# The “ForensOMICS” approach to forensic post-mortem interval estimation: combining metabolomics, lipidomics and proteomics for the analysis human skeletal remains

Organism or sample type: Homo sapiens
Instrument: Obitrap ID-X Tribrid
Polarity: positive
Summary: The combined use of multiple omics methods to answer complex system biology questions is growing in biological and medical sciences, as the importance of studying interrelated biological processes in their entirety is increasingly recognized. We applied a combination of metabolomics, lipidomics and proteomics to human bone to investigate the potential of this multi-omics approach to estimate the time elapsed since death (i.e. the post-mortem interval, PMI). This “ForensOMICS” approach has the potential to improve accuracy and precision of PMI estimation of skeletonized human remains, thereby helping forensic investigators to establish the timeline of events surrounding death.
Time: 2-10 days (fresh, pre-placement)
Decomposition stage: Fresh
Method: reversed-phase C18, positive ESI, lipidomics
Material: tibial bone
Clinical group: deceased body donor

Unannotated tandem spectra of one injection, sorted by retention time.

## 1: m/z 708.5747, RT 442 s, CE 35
495.2698 100
663.4586 93
607.3956 59
439.2066 50
551.3323 42
383.1440 32
327.0803 19
227.2020 7
519.4437 4
89.0601 4
109.1017 3
491.3773 3
411.3144 3
133.0867 3
495.2274 3
691.4654 3
437.3267 2

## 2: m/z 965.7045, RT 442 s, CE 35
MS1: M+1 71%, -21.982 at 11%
877.6148 100
965.7041 61
859.6045 32
789.5273 29
947.6938 23
725.4958 21
737.4946 11
653.4746 8
565.3854 8
335.2191 7
764.5914 7
708.4945 6
847.6038 6
247.1300 5
635.4644 5
795.5691 5
712.4873 5
929.6826 5

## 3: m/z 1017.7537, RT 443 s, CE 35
1017.7446 100
929.6619 54
999.7292 22
757.5953 20
841.5823 16
911.6550 15
762.5231 14
529.7221 13
361.1682 13

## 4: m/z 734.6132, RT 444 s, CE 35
184.0732 100
86.0963 6
124.9997 5
185.0766 3

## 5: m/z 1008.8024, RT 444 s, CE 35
133.0858 100
277.2154 99
261.2211 77
935.5951 67
177.1118 62
133.1010 62
611.4669 62
767.6123 59
336.3367 55
573.4822 55
486.8109 54
489.3565 54
241.1938 51
819.7700 48
753.6042 48
727.5858 45
109.1010 45
418.7141 44

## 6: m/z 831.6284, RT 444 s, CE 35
831.6250 100
184.0728 12
619.7581 10
198.0488 8
391.2620 8
638.8659 7
333.1337 7
329.2535 7
95.0854 5
115.0256 5
116.0802 5

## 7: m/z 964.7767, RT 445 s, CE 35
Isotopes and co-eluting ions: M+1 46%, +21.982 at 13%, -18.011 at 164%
877.6127 100
947.6921 37
725.4957 25
859.6035 23
737.4942 13
653.4751 10
335.2191 9
764.5917 9
708.4924 9
707.4851 9
565.3842 8
825.5840 7
317.2087 7
795.5756 6
635.4644 6
597.3754 5
847.6059 5
789.5277 5

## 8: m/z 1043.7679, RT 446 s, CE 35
956.6838 100
1026.7684 52
577.1751 23
248.0710 20
197.7896 18

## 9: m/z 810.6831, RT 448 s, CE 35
184.0731 100
124.9996 6

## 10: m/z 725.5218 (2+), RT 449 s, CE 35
133.0857 100
173.4623 63
177.1119 51
221.1382 43
725.5202 29
1004.6157 17
199.1251 15
385.3681 15
717.5080 13
341.3405 12
309.1904 10
717.0073 10
916.5700 10
1124.8142 9
243.1505 9
1036.7654 9
265.1640 9
1037.7767 8

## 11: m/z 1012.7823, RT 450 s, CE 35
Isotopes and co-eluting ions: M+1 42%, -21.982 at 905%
1012.7829 100
716.5526 9
730.5261 8
603.5345 8
313.2739 8
713.4683 7
111.0914 7
467.3746 7
277.2158 6
581.6125 5
589.4812 5
631.4914 5
199.8845 5
107.0853 5
395.2769 5
135.1164 5
326.2441 5
350.2533 5

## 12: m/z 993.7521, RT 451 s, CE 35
907.6602 100
590.4861 96
473.3585 96
788.5914 88
347.0180 76
217.8733 73
149.1324 66
121.1010 61
127.8546 56
139.1858 54
122.8560 53
137.9127 52
99.9493 41

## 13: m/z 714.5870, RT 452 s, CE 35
367.3390 100
283.2643 63
521.4605 45
452.1548 35
89.0599 34
487.2445 32
85.9744 32
213.1870 30
497.3824 29
339.2923 29
313.9995 28
249.0247 27
97.9598 26

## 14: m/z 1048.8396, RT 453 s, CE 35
615.4966 100
277.2160 80
627.4686 44
708.4731 30
270.2649 30
247.7553 28
672.5966 28
473.2500 27
677.3320 27
316.2191 25
137.9500 21
109.1008 21

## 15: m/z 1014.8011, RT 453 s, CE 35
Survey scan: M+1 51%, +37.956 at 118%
1014.7891 100
575.5029 53
119.0852 42
755.6190 41
589.4827 35
551.0700 35
109.1009 34
771.5781 34
604.8669 33
283.9139 32
501.9692 32
145.1011 30
107.0853 27
126.1008 27
131.0850 26
109.0646 22
105.0697 21
118.1409 19

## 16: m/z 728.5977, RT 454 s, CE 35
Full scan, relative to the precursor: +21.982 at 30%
89.0601 100
133.0867 71
728.5927 56
711.5660 47
177.1127 27
85.1014 26
341.3449 18
161.9736 15
521.4621 15
89.0128 14
181.0883 14
121.8313 14
559.9318 12
301.7111 12
153.1680 12
230.2460 12
162.1829 11
90.9788 11

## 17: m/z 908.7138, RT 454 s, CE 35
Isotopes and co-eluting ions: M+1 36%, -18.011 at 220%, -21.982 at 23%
95.0853 100
133.0856 85
654.4810 82
109.1010 72
547.4699 71
874.4507 68
93.0697 64
313.7609 52
247.9106 51
121.1004 48
135.1168 46
167.0732 43
172.1642 42
105.0696 41
97.1014 28

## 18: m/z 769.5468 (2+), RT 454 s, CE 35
133.0856 100
173.4600 51
177.1118 47
769.5495 25
147.3579 22
221.1381 22
341.3417 20
184.0732 14
147.3672 14
1301.9178 11
1048.6422 11
960.5914 9
1213.8832 9
147.3470 8
147.3766 8
761.5427 8
415.2546 8
1169.8395 8

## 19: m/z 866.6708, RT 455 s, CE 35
575.5035 100
133.0858 93
95.0854 85
177.1117 78
109.1010 74
320.6789 72
271.0261 71
308.0619 70
637.7674 69
554.7802 66
507.3672 64
685.2477 64
198.8844 60
507.4344 60
246.2277 59
187.8157 55
253.8752 51
128.9856 48

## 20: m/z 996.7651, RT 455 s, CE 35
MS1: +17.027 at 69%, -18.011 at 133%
467.3715 100
109.1010 87
277.2158 61
573.4859 59
261.2206 54
123.1166 54
105.0695 53
603.5377 51
743.5832 50
351.2536 47
119.0854 46
589.4835 46
227.1283 45
678.8804 44
544.6199 42
495.4046 42
593.1545 41
597.4910 40

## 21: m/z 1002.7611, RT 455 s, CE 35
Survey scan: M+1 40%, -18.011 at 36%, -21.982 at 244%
1002.7557 100
984.7505 21
914.6760 18
615.4961 18
650.5729 16
975.3051 15
742.5403 14
441.0150 14
777.2695 14
296.2991 13
182.0568 12
278.1461 12
244.0542 12
210.8749 11
218.1331 11
109.1011 10
108.0453 9
107.0858 8

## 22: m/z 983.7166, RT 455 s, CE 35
983.7240 100
895.6118 15
887.4117 10
109.1007 9
111.0915 8
535.2958 8
965.6973 8
135.1163 8
406.1692 8
739.8771 7
438.1628 7
121.1008 7
321.7421 7
138.0344 7
151.1110 7
301.9693 7
149.9609 6
166.8612 6

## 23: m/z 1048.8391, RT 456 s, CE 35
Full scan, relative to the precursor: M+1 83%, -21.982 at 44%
309.2783 100
615.4990 12
277.2158 7
627.4595 7
1044.7872 4
585.0418 4
617.6645 4
964.5955 4
502.6505 4
228.1066 3
918.1182 3
412.3197 3
792.5286 3
529.8271 3
182.9793 3
548.2932 3
271.2305 3
109.1012 2

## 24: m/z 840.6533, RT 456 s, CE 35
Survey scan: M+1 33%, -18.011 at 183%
349.7774 100
472.9238 98
657.6806 94
422.2195 93
391.1297 92
349.7519 90
133.0853 90
621.2096 88
240.9581 84
208.1964 84
588.6282 82
286.7766 81
95.0854 76
244.7291 72
177.2224 62
128.8283 61
89.0594 59
112.0118 53

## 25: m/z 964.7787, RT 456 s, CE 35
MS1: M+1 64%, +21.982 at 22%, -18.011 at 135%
601.5181 100
615.4972 98
109.1009 93
493.3882 89
277.2157 82
293.2107 76
573.4863 74
589.4807 73
121.1008 72
133.0857 66
613.4805 65
135.1167 62
151.1116 59
339.2893 56
629.4785 55
617.5104 55
149.1324 54
105.0697 51

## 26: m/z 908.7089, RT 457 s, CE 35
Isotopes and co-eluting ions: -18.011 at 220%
908.7001 100
521.4581 12
612.4680 10
611.4706 9
95.0854 8
764.6531 8
738.1808 8
423.3042 8
375.4071 7
648.2248 7
830.5059 7
133.0856 7
212.8182 7
589.9411 7
119.0851 7
135.1166 7
375.1151 7
173.1450 6

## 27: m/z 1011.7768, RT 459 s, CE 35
1011.7808 100
729.5287 9
395.2771 6
336.3089 4
537.3434 4
133.0859 3
111.0913 3
497.4103 3
240.7815 3
229.1438 3
235.2740 3
233.9198 3
195.0321 3
165.9312 2

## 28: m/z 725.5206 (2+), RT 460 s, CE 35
173.4625 100
133.0856 36
177.1120 13
1275.3804 8
221.1380 8
457.4659 7
725.5183 7
124.0797 7
650.9620 7
523.6428 7
1176.0616 7
1020.0701 7
881.9704 6
274.0442 6
254.0655 6
316.1255 5
191.7982 5
160.8901 5

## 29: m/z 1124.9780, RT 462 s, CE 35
560.5007 100
587.4639 25
133.0856 6
177.1117 4
1107.7961 3
341.3413 3

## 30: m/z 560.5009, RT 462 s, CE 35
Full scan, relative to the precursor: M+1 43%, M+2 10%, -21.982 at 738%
560.5005 100
560.6032 1

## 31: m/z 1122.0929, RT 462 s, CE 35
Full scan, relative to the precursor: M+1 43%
264.2683 100
520.5088 68
521.5122 62
265.2716 35
282.2788 13
252.2683 8
503.5042 5
283.2828 4
502.4981 4
962.3707 3
253.2726 3
615.5851 3
575.6564 3
605.3184 3
569.3960 3
206.1363 3
179.1759 2

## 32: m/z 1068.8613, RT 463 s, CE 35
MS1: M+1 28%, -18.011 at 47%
1068.8643 100
1008.6214 52
491.3737 50
182.1122 43
104.8792 29
128.9907 29

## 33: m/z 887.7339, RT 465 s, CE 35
133.0855 100
814.9399 44
811.3557 40
282.2064 40
281.7527 37
542.9504 37
394.3457 37
529.8084 36
177.1117 35
168.0717 33
127.0438 29
146.0667 26

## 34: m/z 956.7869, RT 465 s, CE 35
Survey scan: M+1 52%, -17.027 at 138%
875.7113 100
595.4715 21
613.4827 10
597.4868 10
277.2155 7
599.5012 7
337.2740 6
259.2052 6
593.4567 6
521.4333 5
614.4854 5
147.1163 5
161.1322 5
467.3728 5
105.0695 4
131.0854 4
109.1009 4
163.1477 4

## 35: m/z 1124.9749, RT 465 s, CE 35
560.5005 100
587.4642 26
133.0854 13
1107.7983 6
177.1116 4
175.0962 3
547.5116 3
753.9373 3
680.4943 2
221.1378 2
222.2205 2
291.7094 2
268.1759 2
133.0903 2

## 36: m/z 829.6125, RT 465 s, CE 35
184.0731 100
829.6178 16
783.6039 5
124.9996 5
713.4911 3
692.9186 2
109.1009 2
277.2274 2
509.2121 2
409.0048 2

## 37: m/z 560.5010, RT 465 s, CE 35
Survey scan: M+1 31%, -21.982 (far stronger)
560.5003 100
173.4607 2

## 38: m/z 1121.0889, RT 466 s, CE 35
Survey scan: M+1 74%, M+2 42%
264.2682 100
520.5089 49
521.5123 46
265.2717 34
282.2790 12
252.2686 11
502.4998 5
503.5017 5
283.2815 4
253.2715 2

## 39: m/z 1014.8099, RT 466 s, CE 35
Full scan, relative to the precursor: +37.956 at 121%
1014.7947 100
575.5016 36
467.3726 36
313.2727 24
755.6138 24
613.4791 23
277.2156 22
656.2126 21
596.2625 20
589.4839 20
307.7596 18
533.9564 17
334.6963 16
213.2442 16
301.7867 16
109.1009 13
141.1392 13
105.0696 12

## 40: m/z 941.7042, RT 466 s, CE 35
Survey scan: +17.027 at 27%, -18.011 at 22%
941.7026 100
853.6146 95
923.6928 20
835.6042 16
751.5101 15
811.5683 15
825.5839 15
723.4797 10
839.6014 9
740.5937 6
765.5293 6
699.4803 6
627.4604 5
793.5543 5
567.4019 5
701.4965 5
713.4966 5
727.5113 5

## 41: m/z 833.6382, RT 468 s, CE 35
833.6362 100
133.0855 38
89.0595 33
184.0732 27
433.8245 21
576.5121 21
602.5232 20
224.0528 20
333.2114 19
167.8670 18
212.1028 17
209.0999 16
95.0855 11

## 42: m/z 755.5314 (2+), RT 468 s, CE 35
757.5562 100
184.0728 55
173.4641 18
757.6129 14
370.3551 13
147.3641 9
698.5361 8
147.3544 8
147.3736 7
173.4549 6
147.3430 6
757.4691 6
147.3345 5
476.0895 4
503.3368 4
147.3826 4
803.5820 4
450.5353 4

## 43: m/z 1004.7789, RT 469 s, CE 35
309.2784 100
1004.7847 57
277.2156 15
615.4973 12
505.3523 7
916.6884 6
493.3886 6
869.6844 5
545.3842 4
109.1009 4
161.0957 4
179.1426 4
331.3347 3
161.1320 3
353.3055 3
145.1011 3
121.1006 3
133.1013 3

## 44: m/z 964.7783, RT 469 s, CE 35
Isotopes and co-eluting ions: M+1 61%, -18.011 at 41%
109.1008 100
601.5166 100
121.1009 86
615.4965 84
107.0852 83
277.2163 82
293.2108 77
147.1165 77
339.2891 74
573.4866 71
493.3885 70
533.4194 68
135.1166 67
119.0852 63
617.5139 55
149.1322 55
589.4830 55
575.5039 53

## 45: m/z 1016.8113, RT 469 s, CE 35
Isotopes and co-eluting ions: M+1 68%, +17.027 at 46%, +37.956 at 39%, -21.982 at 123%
952.4539 100
577.5155 98
107.0853 98
501.5945 88
129.8871 68
109.0643 43

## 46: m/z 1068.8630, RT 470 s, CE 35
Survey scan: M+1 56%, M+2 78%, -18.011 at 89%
1016.7217 100
205.1886 73
225.1734 72
142.1197 66
109.0346 63

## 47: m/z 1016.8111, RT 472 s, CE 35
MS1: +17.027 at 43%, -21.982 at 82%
1016.8172 100
575.5030 91
719.4742 71
293.2098 67
569.3400 67
109.1007 59
400.7231 52
161.0952 49
205.8539 48
153.0814 43
105.0693 43
228.2852 43
116.0148 41
107.0852 37
119.0344 37
116.0675 37
109.0938 34

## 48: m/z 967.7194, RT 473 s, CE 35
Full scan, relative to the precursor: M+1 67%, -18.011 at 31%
879.6299 100
791.5418 70
861.6194 37
967.7165 28
949.7072 18
567.4012 15
779.5424 10
335.2188 9
655.4902 9
807.5367 7
849.6192 7
597.3747 6
931.6956 5
247.1301 5
637.4783 4
509.2872 4
851.6292 4
761.5312 3

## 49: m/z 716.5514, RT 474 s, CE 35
184.0744 100
86.0968 11
89.0601 10
133.0865 8
125.0002 6
599.5062 4
603.5393 3
274.2435 3
707.5126 3
453.9494 3
698.3341 3
606.2083 3
334.6928 3
103.0396 3
86.0943 3
150.9058 3
124.0870 3
145.0466 3

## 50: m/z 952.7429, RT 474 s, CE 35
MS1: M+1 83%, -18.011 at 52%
576.5067 100
671.4868 71
575.5023 68
95.0853 66
335.2187 62
888.4376 42
377.8394 40
629.6137 40
538.1345 38
736.0147 38
171.0918 38
166.9800 34
105.0699 34
280.0365 32
144.8465 29
148.9847 28
129.0198 27
139.0975 25

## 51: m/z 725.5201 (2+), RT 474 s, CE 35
133.0856 100
685.4339 94
173.4636 86
177.1118 40
221.1382 23
173.4543 21
199.1252 16
341.3407 16
666.4645 14
353.2163 13
717.0060 13
309.1912 12
725.5207 12
1004.6218 11
665.4587 10
899.7013 9
363.8015 9
828.5145 9

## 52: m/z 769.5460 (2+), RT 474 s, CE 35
133.0856 100
173.4585 88
177.1118 43
221.1380 23
769.5482 21
685.4359 19
341.3413 18
761.5362 18
184.0732 15
173.4679 13
723.4479 12
1257.8992 11
1048.6469 10
309.1906 10
265.1642 10
1256.8950 10
243.1512 9
387.1827 9

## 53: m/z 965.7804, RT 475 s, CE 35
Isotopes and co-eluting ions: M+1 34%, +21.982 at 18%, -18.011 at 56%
109.1008 100
880.7349 94
277.2153 93
135.1164 81
602.5197 74
161.1320 70
105.0696 65
878.7269 64
107.0854 63
147.1167 59
261.2209 57
302.1412 53
121.1010 53
590.4835 52
133.1009 50
173.1324 50
119.0852 49
159.1165 47

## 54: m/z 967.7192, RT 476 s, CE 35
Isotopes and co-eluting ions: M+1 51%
879.6300 100
791.5421 65
861.6198 40
967.7171 28
949.7078 22
567.4014 15
655.4902 9
779.5425 9
727.5107 9
335.2188 8
931.6978 7
849.6193 6
597.3741 6
807.5382 6
637.4797 5
766.6069 5
739.5118 4
247.1301 4

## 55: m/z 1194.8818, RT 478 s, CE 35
663.4526 100
495.2657 87
607.3901 60
551.3284 54
439.2029 43
383.1404 35
327.0765 12
316.9921 10
638.8550 10
156.0340 9
387.7288 9
180.9343 9
420.0264 9
194.1304 8
156.0266 7
148.0374 7
124.0441 7
120.9725 6

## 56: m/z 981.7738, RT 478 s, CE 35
602.5231 100
109.1009 98
500.9970 91
277.2162 91
261.2216 82
436.9115 78
437.9559 78
294.2755 73
142.9868 60
98.8840 47

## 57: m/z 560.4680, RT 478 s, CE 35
89.0597 100
174.1457 75
222.0574 75
491.8966 68
89.0406 67
237.9627 66
74.0437 65
193.7780 64

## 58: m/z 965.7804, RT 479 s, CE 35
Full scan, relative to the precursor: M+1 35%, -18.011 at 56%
880.7379 100
107.0852 99
109.1009 96
277.2157 87
574.4907 66
261.2202 63
313.2734 59
896.7302 59
105.0696 58
590.4862 56
145.1006 55
135.1164 53
119.0852 52
121.1009 48
259.2052 48
868.7075 47
601.5134 46
161.1322 43

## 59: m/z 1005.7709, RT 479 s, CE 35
520.6351 100
975.3142 95
839.3790 93
503.4372 88
538.8265 86
575.2587 86
460.7534 86
906.5236 84
476.1034 83
261.8741 80
149.1317 72
203.1682 69
127.1035 64
134.9783 50
104.1367 47
101.9931 44

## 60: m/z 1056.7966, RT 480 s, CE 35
377.3267 100
195.1222 36
410.9667 13
282.0912 12
839.5967 12
242.2244 10
139.9954 9
140.9566 9
133.0857 9
144.9583 8

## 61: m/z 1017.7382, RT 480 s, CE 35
355.2820 100
1017.7455 26
775.1913 15
375.0080 14
523.5225 14
380.6524 13
825.5556 13
508.6516 12
239.9498 12
432.2806 11

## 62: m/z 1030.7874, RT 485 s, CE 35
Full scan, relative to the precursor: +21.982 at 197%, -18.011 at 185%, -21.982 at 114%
1030.7943 100
942.7058 26
504.9172 17
388.1201 17
601.5183 17
227.8584 17
559.1557 16
576.7914 15
131.9285 11
134.9088 11
111.8611 9

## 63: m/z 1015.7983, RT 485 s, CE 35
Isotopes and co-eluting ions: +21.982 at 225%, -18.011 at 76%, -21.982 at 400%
578.6700 100
164.0173 100
730.5146 98
394.7999 96
911.9214 96
225.9728 96
509.9093 95
371.6833 89
154.8302 78
124.8505 67
124.1033 60

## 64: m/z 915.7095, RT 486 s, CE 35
574.4901 100
827.5984 90
95.0853 67
634.8078 64
701.8047 62
475.2677 61
692.3309 60
314.7632 57
249.2879 55
545.7538 53
439.4869 52
109.9178 35
95.0486 29

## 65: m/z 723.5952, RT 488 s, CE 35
452.3484 100
95.0858 91
548.4791 83
100.9207 71

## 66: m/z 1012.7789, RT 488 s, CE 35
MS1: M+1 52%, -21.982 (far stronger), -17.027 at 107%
601.5133 100
121.1006 82
111.0914 81
575.5021 77
910.8367 73
577.5177 73
311.2372 71
109.1008 69
579.4151 66
238.9213 62
551.0896 58
135.1165 57
341.2127 57
161.1323 54
221.9442 51
132.1337 43
112.9783 34

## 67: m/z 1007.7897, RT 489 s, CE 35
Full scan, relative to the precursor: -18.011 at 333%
618.5144 100
617.5141 74
493.3874 74
686.9349 56
236.2945 55
834.3843 55
354.1245 53
620.4210 52
907.1784 52
432.0835 52
156.9573 49
109.1011 47
167.9936 42
162.0476 42
152.8146 39
111.0801 36

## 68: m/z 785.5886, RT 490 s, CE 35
184.0729 100
785.5881 57
512.3656 36
511.3646 10
124.9996 9
767.6162 8
722.6036 8
550.4932 7
369.3501 7
540.3981 7
86.0961 6
277.2150 5
662.9005 5
382.7051 5
109.1008 4
339.2680 4
256.2224 4
196.9636 4

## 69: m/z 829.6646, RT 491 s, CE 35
184.0734 100
783.6137 43
578.5248 31
538.3837 21
629.4775 21
794.6351 19
567.6584 17
165.0909 16
529.3900 16
305.8408 14
313.2756 14
170.8932 13
119.1335 13
124.0707 13
185.9300 12
110.9426 10
110.0392 10

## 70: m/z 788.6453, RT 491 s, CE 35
184.0731 100
491.3746 7
124.9996 6
86.0962 6
517.3895 3
133.0857 3
89.0595 2

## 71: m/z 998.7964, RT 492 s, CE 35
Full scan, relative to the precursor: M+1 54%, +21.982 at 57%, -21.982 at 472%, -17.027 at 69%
901.7282 100
601.5179 56
575.4997 52
599.5032 51
131.0853 45
339.2896 45
791.1528 44
224.9283 43
121.1009 41
256.2113 40
145.1007 39
384.1685 38
107.0855 37
109.1008 37
188.9210 36
871.2479 34
221.8960 32
212.2030 31

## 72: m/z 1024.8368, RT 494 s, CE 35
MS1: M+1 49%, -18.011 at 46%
601.5166 100
311.2958 91
111.0913 81
795.6417 74
529.3910 69
283.2631 66
505.3508 64
131.0854 59
880.6019 56
390.3830 53
383.9470 51
732.5649 51
738.0134 50
283.2412 49
157.1823 44
109.1009 44
227.1125 42
189.0206 42

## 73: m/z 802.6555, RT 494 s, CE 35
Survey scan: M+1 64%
184.0729 100
189.2365 27
342.0151 26
406.8613 24
238.7510 22
185.9081 21
90.1001 12

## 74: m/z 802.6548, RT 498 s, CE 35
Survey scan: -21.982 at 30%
184.0732 100
124.9996 6
